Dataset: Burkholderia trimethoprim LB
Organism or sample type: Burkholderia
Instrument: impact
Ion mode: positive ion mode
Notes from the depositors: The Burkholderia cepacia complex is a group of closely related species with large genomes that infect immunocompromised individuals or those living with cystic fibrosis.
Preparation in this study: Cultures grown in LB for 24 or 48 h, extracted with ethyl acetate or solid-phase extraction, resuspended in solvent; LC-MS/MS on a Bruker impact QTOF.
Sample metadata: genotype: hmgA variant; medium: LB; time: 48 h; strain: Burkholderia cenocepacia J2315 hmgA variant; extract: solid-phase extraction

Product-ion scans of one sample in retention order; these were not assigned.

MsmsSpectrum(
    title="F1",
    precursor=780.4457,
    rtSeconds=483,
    x=[360.212,263.153,245.129,235.157,230.170,229.167,217.144,155.089,136.083,70.069],
    intensity=[0.13,0.21,0.53,0.30,0.14,1.00,0.53,0.13,0.35,0.39]
)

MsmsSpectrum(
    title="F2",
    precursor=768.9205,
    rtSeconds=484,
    x=[767.151,710.462,583.357,344.200,246.129,245.126,229.167,227.115,86.101,70.069],
    intensity=[0.07,0.13,0.07,0.12,0.10,1.00,0.08,0.06,0.07,0.13]
)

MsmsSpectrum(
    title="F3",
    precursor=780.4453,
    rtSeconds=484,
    x=[344.201,263.153,245.133,235.157,230.171,229.167,217.145,136.083,86.101,70.068],
    intensity=[0.09,0.17,0.48,0.24,0.10,1.00,0.44,0.21,0.12,0.29]
)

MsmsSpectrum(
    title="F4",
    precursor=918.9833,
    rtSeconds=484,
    x=[910.534,345.203,344.201,245.128,229.167,229.131,227.115,199.119,86.100,70.068],
    intensity=[0.09,0.16,1.00,0.16,0.08,0.11,0.32,0.09,0.08,0.09]
)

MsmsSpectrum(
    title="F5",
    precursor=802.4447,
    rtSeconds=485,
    x=[800.505,800.005,799.499,361.214,360.211,344.200,263.152,245.127,227.116,70.069],
    intensity=[0.13,0.11,0.18,0.21,1.00,0.28,0.24,0.15,0.15,0.12]
)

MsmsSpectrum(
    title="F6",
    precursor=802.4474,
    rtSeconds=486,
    x=[799.997,799.501,672.451,671.450,361.215,360.211,344.200,263.153,245.126,70.069],
    intensity=[0.14,0.21,0.14,0.16,0.20,1.00,0.38,0.29,0.20,0.16]
)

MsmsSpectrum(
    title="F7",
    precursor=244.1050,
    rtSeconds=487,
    x=[227.113,226.109,198.110,197.105,196.098,182.081,120.087],
    intensity=[0.05,0.46,0.17,1.00,0.15,0.12,0.05]
)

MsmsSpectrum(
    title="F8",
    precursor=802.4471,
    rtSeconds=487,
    x=[800.505,800.000,799.498,361.214,360.211,344.200,263.152,245.126,227.114,70.068],
    intensity=[0.19,0.16,0.23,0.24,1.00,0.41,0.24,0.22,0.19,0.15]
)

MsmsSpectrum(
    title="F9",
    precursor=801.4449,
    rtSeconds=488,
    x=[799.500,798.997,671.450,361.213,360.211,344.200,263.153,245.127,227.114,70.069],
    intensity=[0.28,0.22,0.20,0.18,1.00,0.51,0.24,0.18,0.32,0.18]
)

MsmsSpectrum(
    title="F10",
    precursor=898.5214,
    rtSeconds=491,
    x=[898.515,896.531,869.607,583.354,345.205,344.200,245.127,229.167,227.115,199.119],
    intensity=[0.12,0.15,0.13,0.14,0.24,1.00,0.11,0.13,0.37,0.12]
)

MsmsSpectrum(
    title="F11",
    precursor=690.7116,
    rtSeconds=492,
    x=[621.050,620.714,620.380,583.356,342.199,245.126,229.167,86.101,72.084,70.069],
    intensity=[0.14,0.21,0.20,0.13,0.16,1.00,0.46,0.15,0.17,0.46]
)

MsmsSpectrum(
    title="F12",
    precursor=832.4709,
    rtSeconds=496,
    x=[739.497,738.493,345.204,344.200,245.126,229.168,227.115,199.117,86.101,70.068],
    intensity=[0.12,0.24,0.16,1.00,0.20,0.17,0.39,0.13,0.16,0.16]
)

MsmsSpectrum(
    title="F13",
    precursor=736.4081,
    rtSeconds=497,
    x=[382.318,344.199,229.167,214.129,197.102,145.105,139.057,128.077,86.101,70.068],
    intensity=[0.64,0.42,0.50,0.21,0.25,0.97,0.70,1.00,0.24,0.65]
)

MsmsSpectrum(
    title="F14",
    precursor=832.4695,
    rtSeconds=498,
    x=[739.498,738.494,583.358,540.349,345.203,344.199,245.126,229.167,227.114,70.068],
    intensity=[0.16,0.36,0.16,0.16,0.18,1.00,0.18,0.16,0.43,0.18]
)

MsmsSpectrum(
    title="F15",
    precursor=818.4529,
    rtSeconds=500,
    x=[710.459,345.203,344.200,310.228,245.127,229.165,229.132,227.115,199.118,70.068],
    intensity=[0.26,0.17,1.00,0.13,0.19,0.17,0.14,0.42,0.14,0.20]
)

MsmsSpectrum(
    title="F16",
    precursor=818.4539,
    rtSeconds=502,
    x=[711.463,710.461,345.202,344.200,245.128,229.166,229.130,227.115,199.118,70.068],
    intensity=[0.11,0.29,0.16,1.00,0.10,0.11,0.11,0.34,0.16,0.12]
)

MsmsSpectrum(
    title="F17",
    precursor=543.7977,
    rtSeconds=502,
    x=[255.126,229.167,227.128,174.132,157.105,116.076,110.077,105.108,88.080,70.068],
    intensity=[0.30,0.16,0.17,0.15,0.14,1.00,0.29,0.44,0.38,0.53]
)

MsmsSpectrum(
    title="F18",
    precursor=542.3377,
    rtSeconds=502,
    x=[283.122,255.126,227.130,213.098,183.159,116.076,110.076,105.107,88.080,70.068],
    intensity=[0.27,0.31,0.31,0.18,0.22,1.00,0.52,0.82,0.84,0.85]
)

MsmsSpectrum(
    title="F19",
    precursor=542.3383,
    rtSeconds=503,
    x=[255.126,227.129,174.133,157.105,116.076,110.077,105.108,88.080,70.069,70.032],
    intensity=[0.17,0.15,0.14,0.15,0.53,0.33,1.00,0.92,0.54,0.17]
)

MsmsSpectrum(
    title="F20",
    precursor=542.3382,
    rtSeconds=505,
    x=[263.214,255.126,174.133,157.105,116.076,110.077,105.107,88.080,70.069,70.032],
    intensity=[0.10,0.13,0.16,0.16,0.34,0.15,1.00,0.88,0.43,0.15]
)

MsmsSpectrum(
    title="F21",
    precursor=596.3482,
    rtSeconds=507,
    x=[229.165,197.102,147.122,145.104,130.092,128.077,82.069,74.027,70.068,70.032],
    intensity=[0.13,0.25,0.13,0.50,0.14,1.00,0.23,0.15,0.19,0.52]
)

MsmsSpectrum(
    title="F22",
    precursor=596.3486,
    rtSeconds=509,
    x=[388.269,197.102,145.104,130.093,128.077,127.093,95.090,82.069,74.027,70.032],
    intensity=[0.11,0.19,0.45,0.11,1.00,0.10,0.12,0.22,0.18,0.53]
)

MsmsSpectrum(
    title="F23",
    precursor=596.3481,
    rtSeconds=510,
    x=[388.270,197.102,145.104,128.077,109.107,95.090,84.048,82.069,74.027,70.032],
    intensity=[0.09,0.22,0.47,1.00,0.08,0.09,0.08,0.21,0.17,0.43]
)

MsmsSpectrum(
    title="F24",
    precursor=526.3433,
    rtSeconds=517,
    x=[263.214,158.136,142.113,141.109,115.092,99.096,98.065,89.112,72.084,70.032],
    intensity=[0.12,0.32,0.07,0.94,0.16,0.07,0.15,0.84,1.00,0.16]
)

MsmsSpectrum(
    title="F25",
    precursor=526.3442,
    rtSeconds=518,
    x=[263.214,158.136,142.113,141.109,121.108,115.092,98.064,89.111,72.084,70.032],
    intensity=[0.12,0.30,0.07,0.97,0.07,0.15,0.16,0.90,1.00,0.20]
)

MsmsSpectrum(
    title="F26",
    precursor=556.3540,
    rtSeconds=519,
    x=[360.210,295.181,263.153,174.132,157.105,156.120,105.107,88.080,70.068,70.032],
    intensity=[0.40,0.21,0.16,0.12,0.26,0.14,1.00,0.83,0.67,0.15]
)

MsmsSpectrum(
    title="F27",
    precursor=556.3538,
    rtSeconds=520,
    x=[360.212,263.153,174.133,157.105,156.121,106.110,105.107,88.080,70.068,70.032],
    intensity=[0.08,0.06,0.15,0.14,0.11,0.06,1.00,0.89,0.40,0.16]
)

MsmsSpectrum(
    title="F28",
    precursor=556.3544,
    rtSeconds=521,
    x=[174.133,157.105,156.121,127.093,105.107,95.090,89.083,88.080,70.068,70.032],
    intensity=[0.16,0.14,0.09,0.06,1.00,0.03,0.03,0.84,0.30,0.12]
)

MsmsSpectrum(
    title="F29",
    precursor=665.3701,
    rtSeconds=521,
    x=[388.269,229.167,197.103,147.120,145.105,139.057,130.093,128.077,70.068,70.032],
    intensity=[0.10,0.17,0.13,0.19,0.43,1.00,0.18,0.63,0.19,0.29]
)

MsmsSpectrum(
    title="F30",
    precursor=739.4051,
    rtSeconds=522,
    x=[511.292,439.316,301.145,274.151,273.148,230.169,229.166,211.155,183.158,70.068],
    intensity=[0.27,0.22,0.45,0.10,0.65,0.13,1.00,0.09,0.27,0.30]
)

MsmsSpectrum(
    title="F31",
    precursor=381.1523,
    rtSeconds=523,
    x=[146.042,106.042,105.038,77.042],
    intensity=[0.09,0.05,1.00,0.08]
)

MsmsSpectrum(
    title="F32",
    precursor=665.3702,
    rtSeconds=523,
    x=[388.267,229.166,214.129,197.102,147.120,145.104,139.057,130.092,128.077,70.032],
    intensity=[0.14,0.14,0.16,0.14,0.17,0.53,1.00,0.16,0.57,0.38]
)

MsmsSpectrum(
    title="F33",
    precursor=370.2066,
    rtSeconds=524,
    x=[301.145,274.152,273.149,229.167,206.067,188.055,183.158,178.070,160.058,70.068],
    intensity=[0.26,0.13,1.00,0.57,0.13,0.28,0.10,0.12,0.11,0.64]
)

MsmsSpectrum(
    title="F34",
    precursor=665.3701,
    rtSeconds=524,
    x=[388.271,348.272,214.130,197.102,147.121,145.105,139.057,128.077,82.069,70.032],
    intensity=[0.13,0.10,0.14,0.18,0.11,0.55,1.00,0.56,0.09,0.28]
)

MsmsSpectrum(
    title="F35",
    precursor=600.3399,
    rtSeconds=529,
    x=[344.202,261.147,233.152,230.170,229.166,86.100,70.068],
    intensity=[0.07,0.06,0.05,0.13,1.00,0.06,0.22]
)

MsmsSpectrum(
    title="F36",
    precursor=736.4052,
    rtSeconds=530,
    x=[734.434,229.166,210.098,197.102,147.121,145.105,141.073,139.057,128.077,70.032],
    intensity=[0.29,0.41,0.60,0.55,0.28,0.57,1.00,0.38,0.85,0.50]
)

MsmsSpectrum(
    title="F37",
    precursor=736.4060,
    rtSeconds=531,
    x=[734.431,337.168,268.143,210.097,197.101,145.104,141.073,139.057,128.077,70.032],
    intensity=[0.35,0.28,0.32,0.56,0.78,0.64,1.00,0.33,0.86,0.56]
)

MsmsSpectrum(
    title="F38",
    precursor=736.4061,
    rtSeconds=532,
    x=[734.434,337.167,268.143,210.098,197.102,145.104,141.073,139.057,128.077,70.032],
    intensity=[0.29,0.35,0.37,0.69,0.87,0.80,1.00,0.63,0.98,0.66]
)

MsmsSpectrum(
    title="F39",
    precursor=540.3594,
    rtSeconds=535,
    x=[395.348,378.320,281.187,158.136,141.109,115.092,98.065,89.112,72.084,70.032],
    intensity=[0.08,0.10,0.15,0.38,0.89,0.13,0.18,0.76,1.00,0.19]
)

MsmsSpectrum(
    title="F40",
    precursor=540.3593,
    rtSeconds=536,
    x=[395.347,378.321,281.186,158.136,141.109,115.093,98.065,89.111,72.084,70.032],
    intensity=[0.10,0.11,0.16,0.34,0.88,0.14,0.15,0.89,1.00,0.15]
)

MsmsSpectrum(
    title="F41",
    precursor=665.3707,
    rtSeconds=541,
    x=[214.130,197.102,147.119,145.104,139.057,130.093,128.077,86.100,82.069,70.032],
    intensity=[0.12,0.25,0.22,0.87,1.00,0.21,0.95,0.12,0.15,0.35]
)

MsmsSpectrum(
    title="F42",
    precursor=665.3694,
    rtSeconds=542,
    x=[214.129,197.102,147.121,145.104,139.057,130.093,128.077,82.069,74.027,70.032],
    intensity=[0.17,0.28,0.16,0.91,0.99,0.11,1.00,0.15,0.15,0.35]
)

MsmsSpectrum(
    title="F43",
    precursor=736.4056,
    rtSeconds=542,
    x=[734.435,348.272,216.144,147.120,145.104,139.057,130.092,128.077,84.085,70.032],
    intensity=[0.53,0.13,0.18,0.74,0.32,1.00,0.38,0.26,0.19,0.30]
)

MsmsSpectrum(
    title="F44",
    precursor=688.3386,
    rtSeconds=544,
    x=[573.312,363.164,336.171,335.168,326.223,229.167,211.155,183.158,116.077,70.068],
    intensity=[0.25,0.16,0.20,1.00,0.47,0.13,0.29,0.51,0.16,0.20]
)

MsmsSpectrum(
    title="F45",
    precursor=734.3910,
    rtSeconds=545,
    x=[388.267,214.129,197.102,147.120,145.104,139.057,130.092,128.077,74.027,70.032],
    intensity=[0.12,0.19,0.14,0.30,0.63,1.00,0.20,0.60,0.09,0.23]
)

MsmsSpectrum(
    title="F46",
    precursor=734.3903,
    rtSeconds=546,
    x=[388.268,214.129,197.102,147.120,145.104,139.057,130.092,128.077,82.069,70.032],
    intensity=[0.10,0.20,0.17,0.22,0.67,1.00,0.13,0.67,0.10,0.26]
)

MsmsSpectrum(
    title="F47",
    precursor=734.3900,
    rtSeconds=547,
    x=[388.269,214.130,197.102,147.120,145.104,139.057,130.093,128.077,82.069,70.032],
    intensity=[0.10,0.20,0.16,0.16,0.69,1.00,0.09,0.64,0.11,0.24]
)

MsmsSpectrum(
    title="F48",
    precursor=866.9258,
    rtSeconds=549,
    x=[407.212,379.216,314.161,260.137,243.123,242.126,189.097,171.085,156.084,120.086],
    intensity=[0.55,0.33,0.38,0.98,0.51,1.00,0.20,0.50,0.24,0.25]
)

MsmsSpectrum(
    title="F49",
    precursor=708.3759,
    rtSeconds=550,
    x=[706.401,336.272,214.130,197.102,145.104,139.057,128.076,82.069,74.027,70.031],
    intensity=[0.15,0.14,0.18,0.26,0.67,1.00,0.72,0.16,0.12,0.21]
)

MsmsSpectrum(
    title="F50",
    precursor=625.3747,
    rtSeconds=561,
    x=[229.165,175.136,174.132,157.104,156.121,139.056,105.107,88.080,70.068,70.032],
    intensity=[0.06,0.05,0.42,0.06,0.19,0.17,1.00,0.46,0.11,0.10]
)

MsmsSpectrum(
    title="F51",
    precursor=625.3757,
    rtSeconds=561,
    x=[174.132,157.104,156.121,153.074,139.057,106.110,105.107,88.080,70.068,70.031],
    intensity=[0.38,0.06,0.15,0.04,0.14,0.04,1.00,0.40,0.12,0.09]
)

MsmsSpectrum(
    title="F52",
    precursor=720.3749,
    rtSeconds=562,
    x=[348.271,214.130,197.103,147.121,145.104,139.056,128.076,82.069,74.027,70.032],
    intensity=[0.09,0.18,0.21,0.08,0.72,1.00,0.79,0.13,0.12,0.24]
)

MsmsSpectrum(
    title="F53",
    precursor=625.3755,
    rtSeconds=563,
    x=[226.130,174.132,157.105,156.121,139.057,106.110,105.107,88.080,70.068,70.032],
    intensity=[0.04,0.46,0.08,0.16,0.12,0.04,1.00,0.43,0.08,0.08]
)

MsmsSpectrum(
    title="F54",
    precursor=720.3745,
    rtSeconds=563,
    x=[348.270,263.216,214.128,197.102,145.104,139.057,128.077,82.069,74.027,70.032],
    intensity=[0.08,0.06,0.16,0.23,0.63,1.00,0.72,0.11,0.10,0.21]
)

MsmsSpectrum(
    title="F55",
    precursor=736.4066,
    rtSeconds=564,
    x=[734.431,269.145,268.143,216.145,199.118,197.102,147.120,145.104,139.057,128.076],
    intensity=[0.21,0.14,1.00,0.71,0.50,0.18,0.20,0.19,0.32,0.18]
)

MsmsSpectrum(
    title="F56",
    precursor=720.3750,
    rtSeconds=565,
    x=[376.277,348.268,214.130,197.102,145.104,139.057,128.077,82.069,74.027,70.032],
    intensity=[0.11,0.11,0.20,0.20,0.81,1.00,0.82,0.16,0.13,0.21]
)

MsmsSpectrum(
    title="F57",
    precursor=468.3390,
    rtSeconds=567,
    x=[174.132,157.105,156.120,105.107,88.080,70.068,70.032],
    intensity=[0.19,0.46,0.07,0.92,1.00,0.34,0.21]
)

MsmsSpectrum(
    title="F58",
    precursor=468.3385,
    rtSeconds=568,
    x=[450.356,381.332,174.132,157.105,156.121,105.107,88.080,70.068,70.032],
    intensity=[0.08,0.08,0.28,0.47,0.07,1.00,0.97,0.37,0.19]
)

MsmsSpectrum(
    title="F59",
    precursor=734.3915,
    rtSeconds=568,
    x=[216.145,214.129,197.102,147.120,146.107,145.104,139.057,128.077,127.092,70.032],
    intensity=[0.11,0.38,0.31,0.21,0.07,1.00,0.81,0.42,0.10,0.20]
)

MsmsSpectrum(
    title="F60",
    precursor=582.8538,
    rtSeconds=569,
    x=[405.260,404.761,404.258,396.255,395.754,395.252,376.279],
    intensity=[0.06,0.23,0.58,0.11,0.60,1.00,0.15]
)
